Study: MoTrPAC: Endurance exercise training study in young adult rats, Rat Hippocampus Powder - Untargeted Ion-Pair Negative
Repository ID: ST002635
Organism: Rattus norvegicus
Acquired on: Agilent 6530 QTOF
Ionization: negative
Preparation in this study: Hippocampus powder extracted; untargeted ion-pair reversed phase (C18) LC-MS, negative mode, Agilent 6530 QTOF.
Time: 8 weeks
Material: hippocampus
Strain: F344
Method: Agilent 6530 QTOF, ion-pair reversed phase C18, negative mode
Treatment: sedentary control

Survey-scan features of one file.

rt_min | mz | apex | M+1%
16.22 | 752.467 | 1.1e3 | -
16.22 | 536.180 | 9.7e2 | -
16.22 | 609.260 | 9.5e2 | -
16.22 | 429.209 | 9.5e2 | -
16.23 | 1026.198 | 1.6e3 | -
16.23 | 761.415 | 1.2e3 | -
16.23 | 1033.988 | 1.2e3 | -
16.23 | 618.184 | 9.6e2 | -
16.27 | 401.899 | 2.6e3 | -
16.27 | 908.533 | 1.4e3 | -
16.27 | 1165.928 | 9.5e2 | -
16.28 | 719.247 | 3.3e3 | 27
16.28 | 634.270 | 2.7e3 | 31
16.28 | 889.201 | 2.4e3 | 34
16.28 | 974.180 | 2.3e3 | 37
16.28 | 1059.159 | 1.9e3 | 35
16.28 | 1144.136 | 1.4e3 | -
16.28 | 760.593 | 1.1e3 | -
16.28 | 566.101 | 9.5e2 | -
16.30 | 804.225 | 3.1e3 | 28
16.30 | 546.318 | 2.2e3 | 49
16.30 | 418.301 | 1.3e3 | -
16.33 | 1039.229 | 1.1e3 | -
16.37 | 576.376 | 9.7e2 | -
16.38 | 868.064 | 1.5e3 | -
16.38 | 569.355 | 1.4e3 | -
16.38 | 882.518 | 1.1e3 | -
16.40 | 444.318 | 2.2e3 | -
16.40 | 824.605 | 1.9e3 | -
16.42 | 492.320 | 1.5e3 | -
16.42 | 890.528 | 1.4e3 | -
16.43 | 794.534 | 1.3e3 | -
16.43 | 1004.001 | 1.2e3 | -
16.43 | 491.329 | 1.1e3 | -
16.45 | 471.264 | 2.2e3 | -
16.45 | 467.288 | 1.3e3 | -
16.45 | 62.986 | 9.5e2 | -
16.47 | 913.580 | 1.2e3 | -
16.47 | 390.312 | 1.2e3 | -
16.47 | 910.994 | 1.1e3 | -
16.47 | 443.250 | 1.0e3 | -
16.48 | 307.264 | 1.7e3 | -
16.48 | 357.280 | 1.5e3 | -
16.48 | 580.343 | 1.2e3 | -
16.48 | 826.487 | 1.1e3 | -
16.50 | 861.503 | 2.9e3 | 56
16.50 | 889.523 | 2.0e3 | -
16.50 | 1157.989 | 1.5e3 | 108
16.50 | 729.624 | 1.2e3 | -
16.50 | 963.534 | 1.1e3 | -
16.52 | 826.497 | 1.1e3 | -
16.52 | 998.748 | 1.0e3 | -
16.53 | 1083.023 | 3.1e3 | 106
16.53 | 1115.501 | 3.0e3 | 105
16.53 | 1104.025 | 1.3e3 | -
16.53 | 762.587 | 1.3e3 | -
16.53 | 1136.503 | 1.2e3 | 82
16.53 | 887.569 | 1.0e3 | -
16.55 | 1073.011 | 4.3e3 | 130
16.55 | 1094.017 | 1.5e3 | 126
16.55 | 937.580 | 1.3e3 | 52
16.55 | 410.162 | 1.2e3 | -
16.55 | 854.520 | 9.9e2 | 52
16.58 | 931.532 | 1.5e3 | -
16.58 | 748.485 | 1.3e3 | -
16.58 | 929.113 | 1.1e3 | -
16.58 | 1104.522 | 9.8e2 | -
16.58 | 477.953 | 9.5e2 | -
16.60 | 1074.514 | 1.9e3 | -
16.60 | 810.492 | 1.3e3 | -
16.60 | 390.001 | 1.3e3 | -
16.60 | 830.519 | 1.2e3 | -
16.62 | 459.328 | 1.5e3 | -
16.62 | 821.033 | 1.0e3 | -
16.63 | 992.521 | 1.2e3 | 45
16.63 | 881.517 | 1.0e3 | -
16.65 | 651.078 | 1.1e3 | -
16.67 | 572.314 | 1.2e3 | -
16.68 | 962.541 | 1.7e3 | 67
16.70 | 822.592 | 4.3e3 | -
16.70 | 935.554 | 1.4e3 | -
16.70 | 559.956 | 1.0e3 | -
16.72 | 544.280 | 2.1e3 | -
16.72 | 835.513 | 1.5e3 | 61
16.73 | 1130.481 | 2.3e3 | -
16.73 | 873.573 | 1.5e3 | -
16.73 | 1076.498 | 1.2e3 | -
16.75 | 417.323 | 3.1e3 | 28
16.75 | 794.583 | 2.2e3 | -
16.75 | 934.523 | 1.1e3 | -
16.77 | 762.538 | 1.8e3 | -
16.77 | 918.551 | 9.9e2 | -
16.78 | 327.196 | 2.7e3 | -
16.78 | 458.331 | 2.2e3 | 39
16.78 | 961.532 | 2.1e3 | -
16.78 | 1038.019 | 1.6e3 | -
16.78 | 891.537 | 1.5e3 | 63
16.78 | 852.501 | 1.2e3 | -
16.80 | 1133.449 | 1.2e3 | 66
16.80 | 797.554 | 9.9e2 | -
